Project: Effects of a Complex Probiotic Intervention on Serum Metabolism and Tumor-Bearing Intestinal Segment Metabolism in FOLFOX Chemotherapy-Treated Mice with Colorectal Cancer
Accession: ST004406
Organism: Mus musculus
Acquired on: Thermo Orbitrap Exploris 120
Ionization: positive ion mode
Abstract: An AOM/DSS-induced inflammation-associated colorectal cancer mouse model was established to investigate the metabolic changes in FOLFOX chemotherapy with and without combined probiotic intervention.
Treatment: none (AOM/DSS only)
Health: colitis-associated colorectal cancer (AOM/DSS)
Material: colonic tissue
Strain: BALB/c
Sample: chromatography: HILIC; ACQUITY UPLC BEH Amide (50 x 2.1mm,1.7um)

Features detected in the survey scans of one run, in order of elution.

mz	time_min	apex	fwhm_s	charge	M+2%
173.128	0.42	4.3e5	3	-	-
809.472	0.42	3.1e5	3	-	-
339.252	0.42	2.7e5	3	-	-
793.499	0.42	2.6e5	3	-	-
778.564	0.42	2.4e5	4	-	-
141.102	0.42	1.9e5	14	-	-
318.282	0.43	1.2e6	2	-	-
902.575	0.43	7.4e5	3	1	-
253.165	0.43	7.3e5	3	-	-
304.186	0.43	6.8e5	5	-	-
784.548	0.43	6.2e5	7	1	-
451.282	0.43	5.8e5	3	-	-
150.055	0.43	5.8e5	3	-	-
808.549	0.43	5.5e5	7	1	26
762.564	0.43	5.1e5	6	1	-
802.559	0.43	4.9e5	5	1	-
294.145	0.43	4.7e5	5	-	-
780.577	0.43	4.6e5	4	-	-
233.092	0.43	4.4e5	5	-	-
165.102	0.43	4.1e5	3	-	-
263.200	0.43	4.0e5	3	-	-
826.559	0.43	3.9e5	5	1	25
812.581	0.43	3.1e5	5	1	-
270.191	0.43	2.5e5	4	-	-
359.218	0.43	2.5e5	3	-	-
760.547	0.43	2.0e5	6	1	-
804.574	0.43	1.9e5	4	-	-
874.543	0.43	1.9e5	5	-	-
605.550	0.43	1.8e5	5	-	-
382.295	0.43	1.6e5	9	-	-
830.590	0.43	1.5e5	5	-	-
517.304	0.43	1.3e5	8	-	-
172.087	0.43	1.2e5	12	-	-
187.225	0.43	1.1e5	14	-	-
407.255	0.44	1.1e6	3	1	-
796.586	0.44	6.8e5	3	1	-
495.319	0.44	5.0e5	11	1	-
470.325	0.44	4.7e5	3	-	-
447.248	0.44	3.8e5	3	-	-
468.310	0.44	3.1e5	3	-	-
539.288	0.44	2.8e5	9	-	-
515.289	0.44	1.5e5	6	-	-
767.521	0.44	1.5e5	6	-	-
805.477	0.44	1.1e5	7	-	-
512.415	0.44	1.1e5	5	-	-
314.207	0.45	1.3e6	4	1	-
700.572	0.45	1.3e6	3	1	-
246.243	0.45	1.0e6	2	-	-
439.319	0.45	6.5e5	3	1	-
286.310	0.45	6.1e5	3	-	-
89.071	0.45	4.5e5	3	-	-
170.071	0.45	2.8e5	8	-	-
769.561	0.45	2.4e5	4	-	-
214.180	0.45	2.4e5	2	-	-
182.081	0.45	2.2e5	4	-	-
493.304	0.45	2.2e5	11	-	-
770.569	0.45	2.0e5	3	-	-
358.242	0.45	2.0e5	3	-	-
422.290	0.45	2.0e5	3	-	-
405.239	0.45	1.7e5	3	-	-
332.100	0.45	1.6e5	4	-	-
461.302	0.45	1.5e5	3	-	-
324.156	0.45	1.5e5	5	-	-
559.350	0.46	1.6e6	2	1	-
283.129	0.46	1.6e6	3	1	-
233.078	0.46	1.4e6	3	-	-
482.360	0.46	1.3e6	3	1	-
124.052	0.46	1.3e6	3	-	-
218.092	0.46	1.2e6	6	1	-
301.119	0.46	1.0e6	3	-	-
459.284	0.46	1.0e6	3	1	-
212.149	0.46	9.7e5	2	-	-
395.108	0.46	4.6e5	5	-	-
475.259	0.46	4.2e5	3	-	-
80.049	0.46	3.8e5	3	-	-
206.066	0.46	3.4e5	9	-	-
224.076	0.46	3.0e5	8	-	-
427.299	0.46	2.7e5	2	-	-
373.244	0.46	2.6e5	5	-	-
125.062	0.46	2.5e5	3	-	-
484.377	0.46	2.5e5	2	-	-
125.059	0.46	2.2e5	3	-	-
744.553	0.46	2.1e5	3	-	-
531.320	0.46	1.7e5	3	-	-
133.086	0.46	1.6e5	3	-	-
112.999	0.46	1.4e5	3	-	-
497.241	0.46	1.3e5	3	-	-
119.060	0.46	1.3e5	3	-	-
313.237	0.46	1.2e5	6	-	-
342.143	0.46	1.2e5	4	-	-
81.045	0.46	1.2e5	7	-	-
223.071	0.46	1.1e5	10	-	-
516.249	0.46	1.0e5	7	-	-
173.078	0.47	1.5e6	3	-	-
284.206	0.47	1.5e6	3	-	-
533.335	0.47	1.1e6	3	-	-
433.269	0.47	9.1e5	4	1	-
456.345	0.47	8.7e5	6	1	-
277.104	0.47	5.7e5	3	-	-
344.217	0.47	3.6e5	3	-	-
